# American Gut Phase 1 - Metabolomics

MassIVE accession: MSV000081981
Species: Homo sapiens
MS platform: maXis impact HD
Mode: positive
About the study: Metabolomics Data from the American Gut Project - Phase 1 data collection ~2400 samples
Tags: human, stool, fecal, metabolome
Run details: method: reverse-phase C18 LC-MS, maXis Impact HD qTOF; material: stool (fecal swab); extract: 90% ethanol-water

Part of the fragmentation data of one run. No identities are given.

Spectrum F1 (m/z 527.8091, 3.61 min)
87.0455 (15)  89.0618 (100)  90.0635 (7)  124.0820 (13)  133.0868 (87)  144.0771 (25)  155.1043 (8)  166.0941 (9)  175.0968 (10)  177.1124 (75)  188.1055 (17)  199.1268 (22)  210.1172 (25)  221.1407 (30)  232.1278 (11)  265.1639 (22)  327.2058 (7)  392.7614 (7)  439.2496 (8)  481.2546 (7)  495.2950 (7)  517.3113 (8)

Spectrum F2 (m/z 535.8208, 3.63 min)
80.0559 (12)  89.0618 (81)  133.0880 (100)  166.0893 (22)  175.0965 (13)  177.1142 (29)  178.1161 (13)  188.1078 (21)  193.0558 (19)  210.1170 (34)  221.1412 (20)  232.1287 (15)  254.1456 (18)  504.6551 (10)  516.2977 (11)  524.7509 (15)  525.3381 (12)  527.3063 (75)  527.8115 (48)  528.3164 (11)  533.3392 (18)  535.8163 (47)

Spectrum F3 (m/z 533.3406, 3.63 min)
89.0628 (100)  103.0432 (20)  131.0728 (17)  133.0859 (55)  144.0764 (19)  155.0969 (13)  177.1119 (37)  193.0520 (13)  194.1133 (15)  210.1147 (30)  221.1362 (40)  232.1316 (27)  275.1449 (16)  283.1892 (14)  295.6942 (17)  309.1902 (15)  516.8312 (16)  524.8275 (52)  525.3371 (15)  527.2885 (25)  527.3113 (25)  531.2910 (44)

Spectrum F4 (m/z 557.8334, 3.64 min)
87.0475 (13)  89.0611 (92)  115.0798 (12)  133.0875 (100)  144.0798 (23)  166.0933 (22)  177.1112 (65)  188.1033 (20)  199.1263 (11)  210.1207 (15)  232.1306 (26)  254.1487 (21)  265.1725 (12)  276.1515 (12)  285.1650 (10)  298.1683 (11)  546.8550 (11)  547.3308 (19)  549.3182 (95)  549.8171 (38)  555.3644 (15)  557.8289 (68)

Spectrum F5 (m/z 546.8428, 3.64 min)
89.0616 (72)  117.0924 (9)  124.0829 (9)  131.0710 (10)  133.0874 (100)  155.0990 (9)  166.0930 (17)  175.0956 (9)  177.1144 (58)  188.1047 (22)  199.1272 (22)  210.1159 (14)  221.1393 (39)  232.1302 (28)  243.1539 (31)  265.1622 (17)  309.1862 (7)  494.8087 (6)  525.2938 (8)  538.3270 (19)  545.2903 (15)  546.8441 (10)

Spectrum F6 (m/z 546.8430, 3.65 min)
80.0559 (11)  89.0625 (92)  90.0668 (10)  102.0699 (13)  133.0872 (100)  134.0887 (11)  144.0793 (25)  155.1033 (11)  166.0889 (27)  175.0957 (12)  177.1131 (63)  178.1159 (10)  188.0995 (11)  199.1274 (17)  210.1193 (10)  221.1389 (50)  243.1508 (31)  265.1631 (26)  309.1919 (16)  538.3300 (16)  545.2898 (23)  546.8470 (26)

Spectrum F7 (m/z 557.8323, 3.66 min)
89.0613 (46)  117.0893 (12)  133.0880 (100)  144.0762 (20)  166.0897 (24)  177.1132 (21)  188.1136 (13)  210.1181 (31)  221.1383 (38)  243.1516 (22)  254.1431 (11)  276.1534 (12)  298.1718 (25)  309.1932 (11)  546.8435 (14)  547.3455 (29)  549.3201 (52)  549.8188 (50)  550.3132 (14)  555.3579 (16)  555.8935 (11)  557.8304 (79)

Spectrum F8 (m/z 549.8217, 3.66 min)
80.0571 (13)  87.0458 (16)  89.0617 (80)  102.0695 (12)  133.0880 (100)  134.0879 (11)  144.0725 (9)  166.0900 (14)  168.1028 (8)  177.1109 (27)  188.1033 (14)  199.1295 (16)  210.1196 (24)  221.1408 (20)  232.1327 (16)  233.1458 (10)  239.1232 (9)  243.1467 (11)  254.1442 (8)  265.1674 (17)  547.3492 (8)  549.8227 (25)

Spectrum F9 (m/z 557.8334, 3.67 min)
87.0458 (16)  89.0613 (79)  131.0761 (13)  133.0878 (100)  144.0764 (9)  155.1002 (44)  166.0898 (10)  177.1144 (73)  199.1243 (21)  210.1201 (9)  221.1397 (48)  243.1517 (19)  254.1451 (18)  276.1551 (13)  298.1785 (9)  309.1891 (13)  546.8400 (22)  547.3525 (12)  549.3186 (33)  549.8206 (29)  550.3396 (12)  557.8287 (41)

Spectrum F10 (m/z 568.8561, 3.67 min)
87.0449 (16)  89.0632 (83)  117.0929 (9)  131.0716 (14)  133.0880 (100)  155.1009 (16)  166.0880 (8)  175.0965 (18)  177.1169 (42)  178.1198 (10)  210.1154 (27)  221.1387 (31)  232.1264 (10)  243.1543 (20)  309.1888 (9)  350.2136 (8)  393.2072 (9)  470.0187 (9)  527.3108 (10)  560.3524 (12)  567.2964 (51)  568.8535 (17)

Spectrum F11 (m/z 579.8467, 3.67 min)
89.0623 (52)  133.0870 (88)  134.0923 (15)  136.1109 (13)  144.0765 (17)  177.1103 (31)  188.1066 (26)  210.1181 (13)  221.1399 (18)  232.1305 (29)  243.1526 (13)  254.1440 (18)  479.2502 (18)  560.3484 (17)  568.8596 (12)  569.3635 (26)  571.3369 (64)  571.8349 (19)  572.3394 (21)  577.3689 (14)  577.8661 (19)  579.8437 (100)

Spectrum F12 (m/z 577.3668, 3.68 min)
87.0450 (7)  89.0616 (57)  123.0885 (8)  133.0882 (100)  144.0817 (22)  155.1012 (9)  177.1145 (34)  179.1193 (7)  188.1091 (10)  210.1156 (12)  221.1393 (43)  254.1408 (24)  265.1694 (8)  309.1866 (10)  532.6204 (7)  560.8327 (9)  568.8600 (69)  569.3549 (42)  569.8561 (10)  571.3306 (39)  571.8499 (8)  577.3636 (49)

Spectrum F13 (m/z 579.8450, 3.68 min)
89.0610 (51)  133.0880 (65)  166.0957 (12)  177.1154 (35)  188.1054 (25)  210.1170 (31)  221.1377 (26)  232.1302 (23)  254.1482 (11)  265.1643 (12)  276.1566 (21)  298.1685 (14)  320.6839 (12)  568.8636 (29)  569.3549 (34)  571.3339 (72)  571.8329 (62)  572.3303 (23)  572.8436 (12)  577.3625 (14)  577.8715 (25)  579.8411 (100)

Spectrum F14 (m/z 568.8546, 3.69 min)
87.0448 (9)  89.0611 (57)  90.0625 (8)  124.0840 (9)  133.0869 (100)  155.0683 (10)  166.0916 (35)  175.0950 (18)  177.1126 (85)  188.1048 (31)  199.1256 (22)  210.1086 (8)  221.1395 (27)  232.1255 (14)  243.1522 (25)  254.1404 (8)  265.1689 (23)  317.7020 (11)  339.7282 (15)  473.0706 (8)  560.3391 (19)  567.3002 (50)

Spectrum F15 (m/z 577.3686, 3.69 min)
89.0616 (81)  124.0841 (16)  133.0876 (100)  144.0822 (17)  166.0895 (14)  175.0968 (14)  177.1109 (51)  210.1211 (14)  221.1413 (33)  232.1317 (26)  237.0733 (14)  243.1559 (20)  265.1663 (21)  317.7046 (13)  568.8585 (71)  569.3555 (33)  571.2142 (16)  571.3334 (54)  571.8407 (22)  575.3085 (17)  575.8165 (17)  577.3655 (28)

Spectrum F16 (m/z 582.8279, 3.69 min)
89.0621 (24)  107.0721 (6)  133.0871 (32)  144.0780 (5)  166.0928 (19)  177.1124 (14)  189.0715 (5)  210.1174 (8)  221.1354 (10)  232.1296 (14)  262.1228 (5)  276.1648 (5)  386.7054 (5)  535.3149 (5)  567.2819 (6)  571.3306 (29)  571.8331 (16)  573.3399 (7)  579.3149 (7)  579.8393 (39)  580.3472 (19)  582.8240 (100)

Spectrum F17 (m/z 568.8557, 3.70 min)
89.0618 (99)  102.0711 (13)  117.0923 (21)  131.0740 (14)  133.0881 (100)  144.0725 (9)  175.0968 (8)  177.1120 (56)  188.1067 (21)  199.1267 (25)  210.1189 (30)  221.1413 (27)  254.1380 (8)  265.1712 (10)  283.1791 (12)  295.6947 (13)  309.1861 (10)  397.2460 (10)  462.9836 (9)  560.3459 (12)  567.3097 (8)  568.8521 (20)

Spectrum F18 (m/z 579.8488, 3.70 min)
80.0558 (13)  87.0455 (31)  89.0618 (90)  124.0854 (11)  133.0869 (100)  144.0811 (15)  155.1022 (17)  177.1124 (50)  188.1029 (15)  199.1267 (26)  221.1397 (25)  232.1327 (17)  243.1518 (23)  276.1578 (14)  397.2434 (16)  568.8555 (22)  569.3509 (19)  571.3317 (30)  571.8345 (20)  572.8275 (14)  577.3715 (21)  579.8461 (45)

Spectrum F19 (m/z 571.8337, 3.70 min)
89.0609 (66)  117.0969 (16)  131.0725 (25)  133.0631 (16)  133.0869 (100)  144.0567 (18)  177.1126 (67)  210.1208 (15)  221.1404 (39)  265.1714 (36)  288.1592 (13)  313.3182 (14)  317.6954 (12)  404.0999 (13)  406.9627 (12)  436.2243 (12)  472.7962 (13)  495.2366 (16)  524.7487 (12)  542.6017 (13)  552.9877 (13)  569.3428 (24)

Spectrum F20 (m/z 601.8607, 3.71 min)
87.0471 (10)  89.0621 (77)  133.0883 (70)  144.0800 (10)  177.1125 (46)  188.0963 (12)  210.1173 (12)  221.1386 (11)  233.0738 (8)  274.1783 (12)  276.1489 (10)  298.1556 (9)  537.7025 (8)  549.3246 (8)  590.8623 (20)  591.3715 (21)  591.8784 (14)  593.3464 (55)  593.8425 (35)  599.3633 (9)  599.8875 (33)  601.8558 (100)

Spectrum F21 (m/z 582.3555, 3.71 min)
87.0463 (10)  89.0617 (77)  90.0638 (14)  102.0696 (12)  124.0844 (13)  133.0885 (88)  155.1000 (31)  175.1001 (13)  177.1124 (100)  199.1281 (23)  210.1174 (7)  221.1392 (54)  232.1300 (8)  243.1558 (15)  254.1416 (7)  265.1611 (15)  287.1727 (7)  353.2156 (8)  571.8256 (10)  572.3475 (7)  579.8358 (16)  580.3525 (14)

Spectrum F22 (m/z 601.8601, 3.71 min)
89.0604 (53)  133.0870 (87)  144.0786 (15)  177.1124 (46)  199.1194 (16)  210.1192 (38)  254.1521 (18)  259.1158 (16)  276.1576 (15)  299.1701 (19)  320.1842 (15)  582.3589 (20)  590.8702 (68)  591.3776 (41)  591.8608 (14)  593.1802 (15)  593.3481 (66)  593.8499 (59)  594.8533 (14)  599.3776 (54)  599.8746 (21)  601.8597 (100)

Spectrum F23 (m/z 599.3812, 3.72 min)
89.0621 (98)  131.0779 (28)  133.0873 (100)  134.0905 (16)  144.0787 (35)  166.0918 (38)  177.1144 (39)  188.1055 (16)  210.1160 (18)  221.1362 (32)  232.1304 (19)  254.1441 (17)  265.1617 (21)  276.1561 (17)  340.2167 (17)  590.8694 (58)  591.3740 (24)  591.8799 (19)  593.3541 (77)  593.8478 (46)  594.3563 (18)  599.3820 (59)

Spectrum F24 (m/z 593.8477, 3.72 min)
87.0470 (8)  89.0614 (58)  90.0642 (8)  97.0584 (6)  133.0873 (100)  144.0792 (21)  166.0916 (26)  177.1104 (24)  188.1044 (6)  189.1032 (7)  203.0771 (5)  210.1168 (20)  221.1408 (16)  232.1298 (20)  239.1592 (6)  243.1474 (18)  265.1677 (18)  276.1604 (11)  582.3572 (6)  590.8656 (8)  591.2758 (6)  591.3538 (7)

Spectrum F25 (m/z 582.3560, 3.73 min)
80.0560 (9)  87.0466 (13)  89.0614 (59)  90.0629 (9)  102.0709 (14)  131.0701 (12)  133.0873 (100)  134.0915 (8)  155.1041 (26)  175.0962 (8)  177.1117 (64)  199.1245 (26)  210.1183 (10)  221.1422 (46)  243.1536 (25)  265.1649 (30)  313.8130 (6)  353.2124 (7)  395.2294 (8)  565.2624 (6)  575.8626 (10)  580.3492 (10)

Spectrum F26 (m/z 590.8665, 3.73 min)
89.0620 (54)  106.9992 (11)  133.0864 (100)  144.0775 (9)  175.1006 (16)  177.1143 (50)  188.1062 (14)  199.1269 (19)  210.1157 (19)  221.1376 (34)  232.1285 (8)  243.1565 (12)  255.1615 (12)  265.1617 (16)  287.1679 (9)  307.1831 (8)  381.1699 (12)  408.8891 (9)  461.2786 (9)  557.3051 (8)  574.6444 (8)  589.2989 (20)

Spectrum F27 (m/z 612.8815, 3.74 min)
80.0552 (13)  87.0457 (19)  89.0595 (20)  133.0871 (100)  144.0782 (14)  155.1006 (13)  166.0915 (13)  177.1148 (73)  188.1008 (20)  199.1249 (22)  221.1413 (13)  232.1298 (16)  243.1581 (14)  274.1839 (14)  295.6854 (10)  344.1733 (20)  441.3028 (12)  468.2505 (61)  593.3436 (11)  594.3425 (11)  611.3357 (50)  612.8733 (22)

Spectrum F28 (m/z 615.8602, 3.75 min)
89.0614 (82)  131.0718 (6)  133.0869 (100)  144.0747 (7)  164.1078 (6)  166.0921 (8)  175.0996 (8)  177.1141 (54)  188.1009 (15)  210.1119 (8)  221.1440 (14)  232.1295 (15)  243.1501 (11)  247.9393 (11)  254.1311 (12)  263.9432 (6)  276.1638 (15)  320.1770 (8)  371.9594 (7)  441.2774 (6)  612.8771 (6)  613.3774 (16)

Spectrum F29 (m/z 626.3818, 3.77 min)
87.0480 (5)  89.0613 (39)  90.0653 (4)  133.0865 (41)  146.0949 (5)  155.1011 (9)  175.0972 (6)  177.1135 (21)  221.1401 (13)  250.9154 (5)  265.1631 (13)  290.9276 (4)  393.9757 (4)  541.0051 (8)  559.0163 (7)  615.3594 (9)  619.8785 (4)  622.0317 (5)  623.0311 (100)  623.8705 (8)  624.0320 (31)  624.3724 (12)

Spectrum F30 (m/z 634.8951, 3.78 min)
89.0634 (100)  131.0709 (10)  133.0882 (76)  166.0943 (21)  175.1162 (13)  177.1146 (35)  208.1359 (12)  221.1347 (13)  243.1488 (17)  254.1438 (15)  265.1584 (11)  326.1995 (10)  339.7250 (12)  353.2305 (12)  369.7339 (10)  370.1647 (10)  459.2950 (10)  476.3043 (10)  499.1240 (10)  574.3732 (13)  633.3384 (28)  634.8895 (21)

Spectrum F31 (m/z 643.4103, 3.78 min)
89.0609 (73)  90.0640 (26)  133.0858 (72)  134.0944 (31)  177.1148 (100)  178.1175 (36)  188.1004 (37)  209.0529 (20)  221.1400 (45)  232.1320 (44)  272.1172 (21)  326.2024 (20)  364.3249 (20)  565.9093 (21)  626.3757 (24)  634.8955 (65)  635.4045 (37)  635.9029 (36)  637.3621 (44)  640.3602 (27)  641.3450 (22)  643.4019 (94)

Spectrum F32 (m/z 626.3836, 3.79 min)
89.0631 (15)  124.0814 (5)  133.0880 (25)  134.0941 (6)  155.1009 (6)  177.1107 (19)  178.1166 (4)  199.1254 (8)  221.1425 (7)  243.1529 (4)  265.1646 (12)  287.1770 (4)  288.9507 (4)  476.9928 (6)  541.0172 (10)  615.8707 (5)  622.0280 (7)  623.0320 (100)  623.8657 (6)  624.0374 (26)  624.3802 (7)  626.3889 (6)

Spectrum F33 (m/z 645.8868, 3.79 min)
87.0450 (19)  89.0630 (63)  133.0861 (100)  144.0823 (12)  146.0920 (18)  166.0909 (32)  177.1171 (49)  178.1168 (18)  205.1192 (12)  210.1198 (12)  221.1353 (28)  254.1453 (22)  265.1626 (18)  275.1699 (12)  276.1556 (15)  529.3522 (14)  634.8929 (19)  635.3951 (15)  637.3735 (17)  643.4039 (28)  643.9129 (33)  645.8900 (28)

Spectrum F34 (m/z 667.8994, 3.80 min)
89.0617 (87)  90.0669 (20)  133.0876 (88)  134.0895 (17)  144.0807 (19)  163.0343 (14)  177.1115 (44)  221.1408 (20)  222.1453 (20)  289.8675 (13)  296.7134 (17)  373.2509 (16)  561.7502 (14)  579.2064 (13)  608.0135 (13)  656.9011 (31)  657.9313 (18)  659.3956 (48)  659.8861 (16)  665.4239 (74)  665.9122 (27)  667.8955 (100)

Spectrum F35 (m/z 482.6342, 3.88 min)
80.0553 (14)  87.0461 (26)  89.0617 (100)  108.0349 (11)  117.0959 (8)  124.0823 (13)  133.0888 (54)  134.0866 (11)  146.0938 (11)  166.0918 (18)  168.1069 (22)  177.1146 (68)  188.1006 (10)  208.1332 (8)  210.1201 (19)  212.1391 (19)  213.1171 (11)  221.1256 (8)  239.1335 (8)  254.1507 (9)  276.1616 (13)  463.3419 (8)

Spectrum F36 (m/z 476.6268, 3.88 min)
80.0556 (23)  87.0471 (25)  89.0610 (100)  102.0683 (53)  124.0836 (30)  131.0751 (17)  133.0878 (85)  146.0955 (23)  155.0968 (11)  164.1058 (15)  166.0901 (21)  168.1077 (18)  171.8049 (9)  177.1134 (69)  190.1219 (16)  199.1342 (23)  225.0229 (9)  228.7956 (8)  243.1506 (8)  331.1900 (12)  353.2187 (13)  470.8008 (8)

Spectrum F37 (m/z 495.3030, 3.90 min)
80.0561 (15)  87.0470 (16)  89.0627 (32)  102.0673 (16)  124.0795 (25)  133.0882 (100)  143.0184 (15)  144.0757 (29)  155.0994 (39)  177.1094 (52)  178.1156 (22)  188.1013 (13)  199.1220 (22)  215.1373 (26)  223.1539 (14)  232.1255 (20)  243.1504 (24)  249.7983 (13)  265.1642 (20)  441.2466 (14)  479.2908 (18)  495.2986 (15)

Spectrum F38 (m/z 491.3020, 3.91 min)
80.0580 (18)  89.0618 (68)  111.0787 (8)  133.0883 (100)  137.0677 (9)  145.9427 (12)  146.0929 (8)  155.1002 (37)  162.9203 (8)  177.1143 (55)  178.1156 (9)  199.1278 (20)  219.1300 (10)  235.8086 (11)  243.1935 (10)  247.0964 (11)  340.2195 (9)  351.2177 (10)  372.0986 (9)  421.2062 (8)  427.1373 (11)  489.2270 (32)

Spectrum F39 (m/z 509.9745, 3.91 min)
80.0563 (11)  89.0631 (100)  102.0706 (11)  133.0889 (47)  142.0971 (15)  146.0929 (18)  155.0964 (11)  166.0914 (10)  177.1121 (29)  188.0949 (11)  199.1320 (12)  210.1206 (20)  215.1318 (37)  221.1404 (26)  255.1433 (11)  265.1376 (11)  276.1589 (16)  383.2343 (13)  408.2357 (11)  411.2578 (13)  482.0600 (11)  491.2660 (10)

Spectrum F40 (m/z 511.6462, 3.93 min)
80.0585 (15)  89.0614 (40)  102.0698 (15)  124.0811 (16)  133.0874 (100)  146.0952 (16)  155.0953 (29)  160.0216 (12)  166.0917 (30)  177.1139 (54)  188.1000 (20)  199.1300 (15)  208.1257 (13)  215.1266 (65)  220.1320 (15)  265.1620 (31)  283.1718 (14)  400.1699 (13)  493.2749 (13)  497.2956 (16)  507.9370 (13)  509.2853 (13)

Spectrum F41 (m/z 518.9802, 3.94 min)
87.0472 (13)  89.0619 (76)  91.0788 (8)  102.0677 (16)  117.0919 (12)  121.1040 (8)  124.0815 (22)  133.0876 (100)  134.0132 (9)  134.0906 (13)  146.0975 (11)  155.1010 (7)  168.1057 (17)  177.1131 (43)  195.0959 (13)  199.1309 (29)  221.1384 (46)  243.1531 (14)  265.1730 (16)  401.0101 (8)  459.1433 (10)  481.2615 (17)

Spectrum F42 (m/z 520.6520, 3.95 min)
80.0573 (16)  87.0440 (17)  89.0610 (100)  90.0661 (17)  124.0836 (33)  133.0875 (58)  135.0486 (10)  146.0938 (14)  155.1024 (18)  166.0924 (11)  177.1140 (80)  199.0918 (11)  199.1262 (22)  201.0588 (11)  213.1249 (10)  221.1448 (33)  243.1505 (16)  265.1688 (15)  332.1425 (10)  441.2471 (13)  516.2085 (11)  518.2493 (11)

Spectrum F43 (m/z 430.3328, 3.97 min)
124.9967 (8)  128.0702 (11)  140.1081 (7)  168.1022 (6)  168.9689 (6)  174.9904 (7)  175.0853 (8)  190.0934 (8)  192.9341 (6)  199.1474 (9)  222.1200 (6)  233.1616 (6)  248.9723 (5)  261.1790 (5)  277.8238 (6)  302.0091 (7)  330.6720 (6)  397.0403 (6)  407.1080 (6)  415.2356 (9)  428.3144 (6)  430.3345 (100)

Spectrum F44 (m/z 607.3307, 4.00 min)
83.8680 (3)  119.0857 (3)  133.0854 (2)  155.0728 (3)  166.0932 (3)  184.1186 (2)  190.1017 (2)  215.1304 (2)  229.1391 (2)  254.1412 (3)  265.1643 (3)  279.2316 (2)  293.8709 (2)  304.0641 (3)  317.1427 (9)  319.1689 (3)  339.2295 (3)  462.9046 (2)  584.9839 (2)  586.6523 (2)  604.3637 (3)  607.3267 (100)

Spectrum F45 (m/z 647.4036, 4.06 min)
125.0985 (19)  165.0925 (7)  177.1091 (7)  197.1137 (10)  215.1286 (100)  216.1322 (18)  221.1320 (8)  257.8150 (11)  259.1548 (26)  303.1746 (14)  315.0064 (10)  322.1117 (7)  347.2144 (12)  373.9001 (9)  422.1387 (8)  444.9902 (7)  611.3710 (13)  612.3583 (13)  629.1598 (7)  629.3671 (24)  643.9961 (10)  645.3704 (7)

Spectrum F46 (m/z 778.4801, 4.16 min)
133.0869 (15)  171.0936 (9)  174.9925 (10)  195.1009 (8)  215.1078 (9)  215.1300 (42)  216.1281 (12)  229.1320 (9)  241.1401 (9)  259.1368 (9)  303.1770 (13)  391.2340 (10)  431.3355 (12)  446.3463 (11)  523.2996 (8)  560.5043 (14)  562.9293 (8)  594.0996 (10)  680.4570 (9)  705.9491 (8)  708.9630 (8)  778.4859 (100)

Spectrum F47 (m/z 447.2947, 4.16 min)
89.0643 (3)  128.0730 (7)  161.1348 (5)  271.2144 (3)  272.2097 (4)  428.3181 (100)  429.3190 (29)  430.3302 (58)  431.3365 (12)  447.2909 (62)

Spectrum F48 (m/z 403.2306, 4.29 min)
117.9693 (10)  149.0231 (12)  165.0885 (8)  185.1304 (7)  189.0416 (9)  193.0475 (19)  205.1601 (9)  215.1379 (10)  233.0607 (10)  284.2146 (9)  285.1408 (9)  293.1875 (9)  320.9523 (12)  321.2158 (8)  329.7022 (9)  331.0292 (11)  359.0731 (14)  359.1612 (7)  363.1121 (10)  382.0118 (22)  387.2549 (11)  403.2345 (100)

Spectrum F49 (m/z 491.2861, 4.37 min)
107.0918 (3)  147.1177 (4)  161.1381 (3)  169.1048 (3)  193.0527 (3)  211.0063 (3)  247.1194 (3)  255.2128 (4)  262.9988 (3)  273.2220 (4)  383.2964 (4)  412.3243 (5)  414.3333 (3)  430.3295 (21)  450.2362 (3)  472.3362 (4)  473.1406 (3)  488.2886 (3)  489.2315 (4)  489.3051 (5)  489.3398 (3)  491.2834 (100)

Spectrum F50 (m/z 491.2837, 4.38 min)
127.0768 (2)  142.0800 (2)  143.1096 (2)  161.0990 (3)  165.0865 (3)  233.7917 (2)  245.1402 (3)  273.1228 (3)  273.2228 (4)  274.2322 (5)  311.1901 (4)  352.0995 (3)  383.2888 (2)  412.3240 (3)  428.3250 (3)  430.3259 (12)  431.3262 (5)  451.0226 (3)  473.3207 (3)  488.2956 (3)  489.3076 (3)  491.2802 (100)

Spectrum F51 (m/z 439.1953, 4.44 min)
99.0823 (3)  133.0868 (4)  135.1189 (3)  155.0729 (3)  159.1121 (3)  160.0840 (3)  172.0690 (4)  278.1646 (3)  309.0837 (3)  311.1108 (3)  331.2135 (3)  341.2578 (3)  343.7174 (5)  349.2115 (5)  377.1644 (5)  379.1349 (4)  379.1776 (23)  399.4763 (3)  405.2633 (3)  437.1756 (3)  437.2454 (5)  439.1967 (100)

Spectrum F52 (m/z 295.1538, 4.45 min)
95.0882 (13)  128.0702 (5)  134.0749 (5)  137.0990 (5)  142.0796 (9)  153.1227 (9)  157.0355 (6)  162.9723 (5)  179.1478 (6)  181.0627 (6)  184.1098 (5)  190.1587 (7)  192.1399 (5)  213.1498 (6)  235.1325 (20)  243.8520 (5)  255.0712 (5)  271.0236 (5)  277.2178 (5)  292.0196 (4)  293.0921 (6)  295.1498 (100)

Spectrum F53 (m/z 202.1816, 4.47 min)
84.0150 (4)  109.0669 (3)  119.0753 (3)  141.0855 (4)  153.1285 (2)  156.1732 (2)  156.9713 (3)  157.9757 (3)  158.9703 (2)  163.9814 (2)  174.1835 (23)  184.1681 (8)  190.0909 (2)  199.0706 (4)  202.1809 (100)

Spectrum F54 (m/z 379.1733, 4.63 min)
113.0955 (5)  121.1031 (8)  134.1048 (6)  159.0154 (5)  169.1227 (6)  177.1310 (5)  179.1461 (6)  199.1076 (6)  261.0797 (5)  297.1624 (5)  301.1708 (5)  318.9696 (5)  319.1502 (12)  323.2931 (4)  337.8561 (5)  349.7090 (6)  359.9966 (5)  361.2049 (5)  361.2293 (5)  361.2914 (5)  377.2420 (5)  379.1749 (100)

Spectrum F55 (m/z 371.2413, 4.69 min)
99.0811 (8)  115.0585 (7)  156.0996 (8)  157.1290 (16)  167.0950 (7)  187.1163 (7)  196.9399 (8)  205.0895 (11)  209.0310 (8)  233.9069 (9)  237.1467 (19)  250.1133 (9)  258.1335 (8)  272.9818 (11)  279.1829 (7)  283.1456 (9)  315.1185 (10)  317.2496 (11)  333.1720 (8)  369.2001 (8)  369.2343 (20)  371.2397 (100)

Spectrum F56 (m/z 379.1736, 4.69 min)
79.0593 (8)  93.0722 (8)  102.0924 (7)  121.1047 (17)  131.0895 (8)  139.1102 (7)  148.0760 (7)  157.1089 (7)  177.1297 (28)  178.1343 (7)  200.9287 (8)  219.1016 (9)  237.1507 (34)  259.1349 (10)  269.1855 (7)  272.7054 (11)  301.1658 (11)  319.1506 (33)  334.9501 (12)  344.2660 (11)  361.2908 (11)  379.1790 (100)

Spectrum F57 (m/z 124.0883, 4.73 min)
109.9417 (7)  115.9682 (7)  124.0879 (100)

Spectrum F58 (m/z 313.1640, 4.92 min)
107.0878 (8)  123.0778 (10)  127.1136 (8)  136.0145 (6)  145.1007 (8)  151.1113 (18)  199.1345 (9)  207.1012 (10)  217.1550 (6)  221.8827 (7)  225.0706 (9)  237.2592 (5)  238.0104 (7)  246.1509 (7)  269.1411 (6)  279.1614 (10)  299.0912 (9)  311.2582 (6)  313.1627 (100)

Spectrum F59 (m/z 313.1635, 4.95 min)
77.0066 (7)  127.1159 (9)  135.0449 (6)  135.1169 (8)  138.0966 (6)  143.0292 (8)  154.0483 (7)  164.8952 (7)  167.0083 (7)  175.0758 (7)  191.1097 (8)  209.1176 (16)  225.0509 (8)  235.1578 (9)  237.1216 (13)  254.1862 (6)  255.0934 (6)  255.1285 (5)  258.1568 (9)  270.0810 (8)  280.2241 (7)  313.1616 (100)

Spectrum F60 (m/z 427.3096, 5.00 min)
171.1391 (100)  172.1425 (8)  409.2782 (11)  410.2821 (5)

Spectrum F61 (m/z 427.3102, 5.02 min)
171.1392 (100)  172.1439 (14)  173.1460 (3)  409.2785 (17)  410.2743 (4)

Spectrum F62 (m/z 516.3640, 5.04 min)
89.0615 (4)  133.0876 (4)  171.1391 (100)  172.1429 (11)  497.3328 (19)  498.3324 (5)  514.3594 (25)

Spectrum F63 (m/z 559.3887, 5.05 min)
89.0615 (4)  133.0882 (6)  171.1393 (100)  172.1433 (12)  541.3591 (23)  542.3599 (8)  559.3854 (12)
